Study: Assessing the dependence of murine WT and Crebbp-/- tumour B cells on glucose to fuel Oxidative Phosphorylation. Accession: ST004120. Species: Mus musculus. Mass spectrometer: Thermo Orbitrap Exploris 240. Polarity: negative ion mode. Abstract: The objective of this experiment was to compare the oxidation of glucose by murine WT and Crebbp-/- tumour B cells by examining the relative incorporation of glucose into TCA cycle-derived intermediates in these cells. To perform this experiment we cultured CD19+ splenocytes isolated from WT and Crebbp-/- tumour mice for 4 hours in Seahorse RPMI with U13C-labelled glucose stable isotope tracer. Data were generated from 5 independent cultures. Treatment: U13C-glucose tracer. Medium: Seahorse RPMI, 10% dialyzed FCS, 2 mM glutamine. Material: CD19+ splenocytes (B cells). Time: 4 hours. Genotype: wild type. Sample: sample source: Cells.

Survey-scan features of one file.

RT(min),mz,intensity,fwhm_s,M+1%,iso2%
5.79,123.116,1.0e5,11,-,-
5.79,183.066,3.4e4,170,-,-
5.79,270.098,3.1e4,87,-,-
5.81,200.023,9.8e4,12,-,-
5.81,505.151,4.7e4,91,-,-
5.81,375.190,3.2e4,5,-,-
5.83,422.172,3.3e4,121,-,-
5.84,106.041,3.8e5,5,-,-
5.84,250.037,1.7e5,209,-,-
5.84,83.025,9.4e4,6,-,-
5.84,91.030,7.0e4,6,-,-
5.84,253.884,5.2e4,13,-,-
5.86,290.007,1.1e5,12,-,-
5.86,463.127,7.3e4,11,-,-
5.86,222.765,5.7e4,12,-,-
5.86,304.680,3.1e4,8,-,-
5.87,254.882,5.5e5,13,-,-
5.87,270.946,3.6e5,14,8,98
5.87,142.917,1.6e5,12,-,-
5.87,165.058,1.0e5,9,-,-
5.87,461.129,8.0e4,11,-,-
5.87,255.882,5.6e4,14,-,-
5.87,269.961,3.9e4,13,-,-
5.87,224.763,3.5e4,10,-,-
5.89,252.884,5.5e5,13,-,-
5.89,140.919,1.6e5,12,-,-
5.89,330.861,1.5e5,14,18,108
5.89,312.011,8.4e4,69,-,-
5.90,206.047,5.3e5,211,-,-
5.90,183.082,2.4e5,5,-,-
5.90,292.005,1.1e5,12,-,-
5.90,256.879,4.4e4,9,-,-
5.92,272.019,1.1e5,88,-,-
5.92,366.035,7.6e4,96,-,-
5.92,395.090,6.1e4,85,-,-
5.92,252.935,3.6e4,10,-,-
5.92,266.038,3.4e4,21,-,-
5.92,254.933,3.4e4,11,-,-
5.95,432.024,3.1e4,143,-,-
5.97,165.058,1.0e5,15,-,-
